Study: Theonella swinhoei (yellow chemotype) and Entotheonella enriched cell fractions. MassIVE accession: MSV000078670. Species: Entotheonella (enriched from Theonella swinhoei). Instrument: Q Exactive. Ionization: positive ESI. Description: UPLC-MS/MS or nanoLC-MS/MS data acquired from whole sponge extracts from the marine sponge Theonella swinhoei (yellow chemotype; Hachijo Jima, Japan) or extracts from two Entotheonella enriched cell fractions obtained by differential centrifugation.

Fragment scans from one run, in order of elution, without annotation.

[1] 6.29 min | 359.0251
LARGE [>25%]:
91.0571 359.0244
SMALL [<25%]:
69.9631 73.0470 163.8403 286.0039 328.6709 344.9738 353.8767 357.1838

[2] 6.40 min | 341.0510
LARGE [>25%]:
91.0571
SMALL [<25%]:
59.0494 73.0468 85.9802 101.0591 105.0724 120.8975 268.9756 285.0071 286.0098 324.9787

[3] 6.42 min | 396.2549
LARGE [>25%]:
87.0437 101.0592
SMALL [<25%]:
58.0828 59.0494

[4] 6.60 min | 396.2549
LARGE [>25%]:
59.0494 87.0439 101.0592
SMALL [<25%]:
375.1605

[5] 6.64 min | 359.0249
LARGE [>25%]:
91.0570
SMALL [<25%]:
73.0469 76.9127 144.0290 342.9955 344.9718 349.7751 359.0241

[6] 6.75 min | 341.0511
LARGE [>25%]:
91.0571
SMALL [<25%]:
59.0494 73.0468 95.9258 101.0592 102.0625 229.1539 285.0067

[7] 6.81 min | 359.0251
LARGE [>25%]:
91.0571
SMALL [<25%]:
53.9266 73.0469 201.8742 267.8813 331.2732 344.9783 357.1885 359.0243

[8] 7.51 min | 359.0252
LARGE [>25%]:
91.0573
SMALL [<25%]:
57.0399 72.9789 73.0471 92.9188 285.0071 303.2250 342.9927 352.1947 359.0263

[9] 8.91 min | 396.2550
LARGE [>25%]:
87.0438 101.0592
SMALL [<25%]:
59.0495 92.0438

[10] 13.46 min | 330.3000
LARGE [>25%]:
98.9838 330.2993
SMALL [<25%]:
113.0589 174.9911 176.9876 270.2762

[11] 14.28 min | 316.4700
LARGE [>25%]:
106.0857
SMALL [<25%]:
88.0755 298.3071

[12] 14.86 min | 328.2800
LARGE [>25%]:
98.9838 328.2814
SMALL [<25%]:
95.0156 174.9906 176.9874

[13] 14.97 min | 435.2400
LARGE [>25%]:
135.0792 136.0825
SMALL [<25%]:
121.0914 129.0535 130.0567 133.0638 134.0672 137.0851 147.0638 148.0674 281.1355 282.1395 303.1164

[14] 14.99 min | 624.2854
LARGE [>25%]:
168.0754
SMALL [<25%]:
50.7909 55.4504 64.7434 69.1573 150.0646 196.6934 210.0857 323.4822

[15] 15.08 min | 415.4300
LARGE [>25%]:
119.0847
SMALL [<25%]:
120.0880 133.0637 135.0793 136.0827

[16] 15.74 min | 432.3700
LARGE [>25%]:
135.0792 158.0798 414.3533 415.3547
SMALL [<25%]:
120.0882 129.0533 133.0636 136.0827 147.0638 159.0836 160.0956 196.0493 273.1755

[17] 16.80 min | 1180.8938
LARGE [>25%]:
309.2764
SMALL [<25%]:
92.0443 95.0852 96.0390 182.1886 211.1689 307.2611 310.2793 368.1973 402.0877 490.3712 706.4022 833.3113 920.3442

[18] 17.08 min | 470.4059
LARGE [>25%]:
470.4066
SMALL [<25%]:
60.0559 63.9729 72.0556 92.0436 203.1348 205.9024 263.8429

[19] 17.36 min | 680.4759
LARGE [>25%]:
439.2000 495.2613 496.2668
SMALL [<25%]:
92.0441 118.8819 152.1293 180.9012 183.2072 225.1887 241.0954 316.2227 327.0710 383.1367 413.0463 440.2010 448.7046 613.4388

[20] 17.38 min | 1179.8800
LARGE [>25%]:
309.2757
SMALL [<25%]:
83.0853 89.0594 92.0375 95.0852 97.1010 109.1004 121.1001 307.2586 310.2788 364.2282 747.9094

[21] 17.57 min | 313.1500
LARGE [>25%]:
116.0521
SMALL [<25%]:
88.0214 117.0558 118.0478 148.0236

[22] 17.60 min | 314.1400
LARGE [>25%]:
116.0521 312.3230
SMALL [<25%]:
88.0213 117.0558 118.0478 148.0235 312.1423

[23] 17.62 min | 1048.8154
LARGE [>25%]:
309.2757 310.2789
SMALL [<25%]:
92.0447 147.0785 529.4635 759.8214 1018.1065

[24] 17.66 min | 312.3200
LARGE [>25%]:
312.3232
SMALL [<25%]:
88.0214 116.0521 117.0562 118.0480 148.0235

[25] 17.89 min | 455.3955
LARGE [>25%]:
455.3949
SMALL [<25%]:
57.0701 101.0590 109.1007 124.0504 171.0112 239.2697 262.0921

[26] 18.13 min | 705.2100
LARGE [>25%]:
91.0571 285.0059 299.0581
SMALL [<25%]:
73.0468 93.0538 167.0541 223.0626 224.0612 225.0404 226.0403 286.0067 287.0059 300.0607 301.0565 355.0667 359.0263 360.0251 361.0225

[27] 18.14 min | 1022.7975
LARGE [>25%]:
283.2605 309.2752
SMALL [<25%]:
81.0696 92.0380 106.1282 196.9823 284.2639 310.2783 854.6028

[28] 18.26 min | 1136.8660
LARGE [>25%]:
309.2757 310.2787
SMALL [<25%]:
81.0696 83.0851 89.0593 92.0441 95.0849 97.1005 109.1010 311.2817 632.9485 798.2087 863.8936

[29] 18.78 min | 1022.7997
LARGE [>25%]:
283.2610 309.2762
SMALL [<25%]:
92.0441 104.1206 130.0237 261.9460 284.2641 308.2649 409.2275 723.9388 958.5887

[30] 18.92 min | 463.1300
LARGE [>25%]:
223.0617 225.0410 299.0587 300.0597
SMALL [<25%]:
167.0537 201.0419 224.0620 226.0412 227.0195 281.0497 285.0064 285.9166 286.0062 301.0565 311.0145 355.0663 359.0234 398.9653
